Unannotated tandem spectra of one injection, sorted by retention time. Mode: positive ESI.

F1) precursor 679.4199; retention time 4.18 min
178.123 100, 634.362 26, 135.080 13, 133.065 7, 127.075 5, 83.049 4, 151.075 3

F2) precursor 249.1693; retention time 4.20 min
75.044 100, 133.086 47, 115.075 31, 249.167 16, 117.091 14, 97.065 13, 91.039 10, 99.080 10, 113.060 8, 173.117 8

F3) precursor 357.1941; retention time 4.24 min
147.047 100, 117.091 55, 91.021 32, 175.133 22, 115.075 17, 75.027 16, 129.037 9, 103.021 8, 101.042 5, 117.037 4

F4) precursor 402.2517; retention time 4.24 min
147.047 100, 117.091 48, 175.133 29, 115.075 18, 91.021 17, 193.143 8, 103.075 8, 89.060 7, 129.037 6, 75.026 6

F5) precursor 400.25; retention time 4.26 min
251.185 100, 117.091 51, 175.133 15, 208.133 5, 115.075 4, 365.123 4, 127.075 4

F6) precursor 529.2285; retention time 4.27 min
529.229 100, 431.262 38, 391.230 21, 373.220 20, 315.178 10, 83.049 3, 511.219 3, 453.176 3, 389.215 2, 333.188 2

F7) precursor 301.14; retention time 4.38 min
93.010 100, 151.052 58, 75.044 50, 133.086 28, 115.075 14, 269.157 8, 209.094 8, 97.065 8, 113.060 7, 178.086 6

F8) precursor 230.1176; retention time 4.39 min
107.049 100, 124.076 26, 230.117 12

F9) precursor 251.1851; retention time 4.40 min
117.091 100, 175.133 17, 251.185 13, 193.143 7, 115.075 7, 99.080 6, 101.096 4

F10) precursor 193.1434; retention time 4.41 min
101.060 100, 101.096 99, 119.070 64, 83.086 51, 89.060 44, 75.044 42, 137.081 16, 119.107 11, 193.144 8, 103.075 8

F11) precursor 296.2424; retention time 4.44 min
264.868 100, 117.091 79, 251.185 68, 175.133 21, 193.144 9, 115.075 6, 103.039 5, 101.060 4, 135.102 4, 99.080 3

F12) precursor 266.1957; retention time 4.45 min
249.170 100, 115.075 97, 75.044 43, 133.086 37, 97.065 25, 117.091 24, 135.080 14, 173.117 12, 191.128 11, 129.018 9

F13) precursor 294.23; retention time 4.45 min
262.870 100, 249.170 77, 115.075 45, 133.086 38, 75.044 30, 117.091 29, 173.117 16, 191.128 15, 97.065 10, 113.060 6

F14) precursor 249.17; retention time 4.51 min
115.075 100, 75.044 55, 97.065 35, 133.086 29, 117.091 15, 249.170 9, 99.080 6, 173.117 5, 113.060 5, 91.039 5

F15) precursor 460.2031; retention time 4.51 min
192.015 100, 460.205 70, 117.091 38, 160.043 35, 216.149 24, 104.983 20, 151.984 15, 88.039 14, 447.346 12, 175.133 11

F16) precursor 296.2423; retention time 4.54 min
117.091 100, 251.185 86, 175.133 36, 115.075 7, 233.175 4, 99.080 4

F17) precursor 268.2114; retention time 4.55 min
117.091 100, 251.185 68, 175.133 32, 115.075 7, 99.080 5, 233.175 3, 75.044 3

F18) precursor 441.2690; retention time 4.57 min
83.049 100, 127.075 31, 141.091 20, 87.044 19, 81.070 15, 441.270 14, 101.060 13, 75.044 11, 129.091 10, 157.086 8

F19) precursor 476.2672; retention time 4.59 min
194.118 100, 178.123 85, 458.257 24, 151.075 19, 135.080 19, 133.065 13, 165.037 9, 105.070 6, 191.107 5, 115.075 5

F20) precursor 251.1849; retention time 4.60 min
117.091 100, 175.133 16, 251.185 13, 115.075 7, 99.080 6

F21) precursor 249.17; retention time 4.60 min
75.044 100, 115.075 96, 133.086 55, 97.065 39, 117.091 29, 249.170 24, 113.060 13, 99.080 11, 173.117 9, 191.128 8

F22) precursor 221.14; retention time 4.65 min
145.086 100, 87.044 75, 117.091 27, 85.065 7, 105.055 3

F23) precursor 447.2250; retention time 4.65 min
139.006 100, 117.091 39, 197.048 28, 120.995 25, 157.017 12, 175.133 9, 115.075 5, 179.037 4, 255.089 4, 99.080 3

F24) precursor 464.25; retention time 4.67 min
139.006 100, 117.091 66, 197.048 40, 175.133 24, 120.995 21, 447.347 12, 157.017 12, 464.255 10, 255.089 9, 115.075 8

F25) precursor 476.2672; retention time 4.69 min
194.117 100, 178.123 78, 135.080 18, 458.257 17, 151.075 16, 133.065 11, 267.159 6, 115.075 6, 165.037 5, 105.070 5

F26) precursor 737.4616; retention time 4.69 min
178.123 100, 692.404 20, 135.080 11, 133.065 7, 127.075 6, 83.049 5, 173.096 4, 151.075 3

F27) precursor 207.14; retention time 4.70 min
84.081 100, 207.144 26, 102.091 25, 135.080 9, 161.096 5, 85.089 4, 87.044 4

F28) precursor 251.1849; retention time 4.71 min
117.091 100, 251.185 16, 175.133 14, 99.080 14, 115.075 6, 81.070 3, 101.096 3, 233.175 3

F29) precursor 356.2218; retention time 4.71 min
356.222 100, 161.096 27, 102.091 25, 84.081 13, 101.060 11, 293.153 7, 117.091 6, 177.115 2, 147.065 2, 133.065 2

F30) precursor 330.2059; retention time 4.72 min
330.206 100, 102.091 31, 135.080 23, 84.081 11, 267.138 9, 107.049 3, 196.133 1, 241.122 1

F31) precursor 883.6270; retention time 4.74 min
453.344 100, 431.290 32, 435.333 22, 209.165 12, 210.149 9, 100.111 7, 336.228 5, 102.090 5, 226.191 5

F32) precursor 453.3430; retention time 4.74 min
453.343 100, 435.333 35, 209.165 29, 100.112 26, 210.149 25, 226.191 11, 336.228 10, 182.154 9, 326.280 5, 139.086 3

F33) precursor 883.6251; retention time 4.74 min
453.344 100, 431.290 34, 435.333 22, 209.165 13, 210.149 10, 100.112 8, 102.091 7, 336.228 5, 226.191 5

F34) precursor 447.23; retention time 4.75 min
139.006 100, 197.048 29, 216.149 26, 117.091 25, 120.995 25, 157.017 10, 431.291 8, 83.049 8, 115.075 5, 127.075 5

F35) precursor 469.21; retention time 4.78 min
469.208 100, 371.240 39, 216.149 38, 431.290 26, 331.209 23, 313.198 21, 255.157 20, 169.083 10, 197.115 9, 102.091 8

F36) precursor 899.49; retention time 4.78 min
469.208 100, 371.241 18, 431.291 17, 331.209 13, 313.198 11, 255.157 11, 393.156 5, 197.114 3, 216.149 3

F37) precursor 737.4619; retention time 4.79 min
178.123 100, 692.404 31, 135.080 15, 127.075 6, 133.065 6, 83.049 6, 151.075 4, 173.096 4, 216.149 4, 115.075 3

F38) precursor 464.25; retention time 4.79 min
139.006 100, 464.255 97, 216.149 41, 197.048 41, 117.091 29, 120.995 21, 255.089 11, 157.017 11, 447.347 9, 175.133 8

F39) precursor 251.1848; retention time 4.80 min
117.091 100, 251.186 13, 175.133 11, 115.075 8, 99.080 7, 193.144 5, 135.102 3

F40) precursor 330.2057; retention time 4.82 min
330.206 100, 102.091 25, 135.080 16, 84.081 9, 267.138 7, 107.049 2, 178.123 1, 312.195 1

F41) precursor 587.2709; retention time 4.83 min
587.271 100, 489.303 38, 431.262 22, 449.272 20, 373.220 13, 511.218 4, 447.257 3, 413.251 3, 83.049 3, 355.210 3

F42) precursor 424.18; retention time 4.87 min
117.091 100, 156.972 53, 273.055 39, 215.014 34, 174.983 30, 175.133 25, 291.066 14, 75.000 11, 115.075 9, 407.148 8

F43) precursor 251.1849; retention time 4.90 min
117.091 100, 175.133 13, 251.186 13, 115.075 7, 99.080 5

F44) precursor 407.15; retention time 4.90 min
156.972 100, 117.091 60, 215.014 38, 174.983 38, 75.000 34, 273.055 23, 120.995 20, 177.115 11, 175.133 9, 389.214 9

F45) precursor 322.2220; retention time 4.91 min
129.055 100, 305.195 63, 189.112 29, 131.070 20, 75.044 19, 247.154 16, 113.060 16, 87.044 12, 187.097 12, 111.044 9

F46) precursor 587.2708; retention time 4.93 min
587.271 100, 489.303 34, 431.261 21, 449.272 20, 373.220 14, 511.218 5, 413.251 4, 355.210 4, 315.178 4, 453.176 3

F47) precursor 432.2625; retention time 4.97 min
117.091 100, 147.047 75, 115.075 37, 263.131 22, 175.133 18, 173.117 17, 91.021 17, 129.037 10, 251.185 10, 75.026 7

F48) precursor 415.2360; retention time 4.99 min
117.091 100, 147.047 22, 115.075 17, 173.117 17, 263.131 16, 129.037 10, 207.105 8, 91.021 7, 175.133 5, 101.042 4

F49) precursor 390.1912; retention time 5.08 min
390.189 100, 102.091 19, 145.065 13, 107.049 12, 84.081 11, 195.065 10, 344.188 2, 372.184 2

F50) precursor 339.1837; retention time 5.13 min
117.091 100, 147.047 96, 321.173 39, 113.042 32, 115.075 30, 205.089 30, 99.080 27, 175.133 26, 129.037 25, 91.021 21

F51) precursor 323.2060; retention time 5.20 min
99.044 100, 83.049 56, 127.075 41, 101.060 36, 189.112 24, 85.065 22, 87.044 18, 81.070 11, 323.207 9, 207.123 9

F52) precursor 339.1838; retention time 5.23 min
147.047 100, 117.091 62, 113.042 34, 205.089 31, 321.173 27, 115.075 25, 175.133 17, 131.053 17, 91.021 16, 145.032 16

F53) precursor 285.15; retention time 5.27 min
93.010 100, 151.052 66, 117.091 53, 285.146 8, 209.094 4, 135.102 4, 169.063 3

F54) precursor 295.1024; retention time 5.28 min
104.983 100, 295.102 20, 117.091 13, 89.006 8, 115.075 7, 161.009 6, 179.020 6, 122.993 4, 237.061 4

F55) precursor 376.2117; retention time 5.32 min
376.212 100, 102.091 27, 107.049 11, 133.065 10, 145.065 8, 208.133 7, 84.081 7, 181.086 4, 358.201 2, 105.070 1

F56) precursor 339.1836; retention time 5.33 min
147.047 100, 117.091 49, 205.089 46, 113.042 36, 115.075 23, 321.173 20, 91.021 16, 75.026 14, 131.053 13, 175.133 13

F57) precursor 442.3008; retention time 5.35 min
83.049 100, 127.075 45, 425.275 42, 141.091 36, 87.044 19, 81.070 17, 129.091 17, 101.060 11, 159.102 10, 85.065 8

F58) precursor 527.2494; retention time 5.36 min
527.250 100, 429.282 30, 313.198 24, 389.252 23, 371.241 23, 255.157 21, 227.125 14, 393.156 14, 451.197 11, 389.212 10

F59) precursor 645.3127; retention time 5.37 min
645.313 100, 547.345 36, 489.304 23, 507.314 22, 431.262 16, 373.220 6, 569.260 5, 471.293 5, 413.252 5, 83.049 4

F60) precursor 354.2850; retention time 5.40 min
117.091 100, 309.227 52, 175.133 40, 193.144 11, 115.075 10, 233.175 5, 99.080 4, 101.096 3

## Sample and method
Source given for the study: environmental samples
MS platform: Q Exactive
Study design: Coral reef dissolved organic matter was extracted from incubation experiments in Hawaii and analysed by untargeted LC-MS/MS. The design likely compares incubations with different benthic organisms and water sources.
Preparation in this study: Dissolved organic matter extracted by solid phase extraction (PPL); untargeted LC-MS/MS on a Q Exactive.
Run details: extract: solid phase extraction PPL; material: coral reef dissolved organic matter (PPL extract); setting: coral reef incubation experiment
Project: Coral reef DOM - REACTOME Hawaii 2017
Accession: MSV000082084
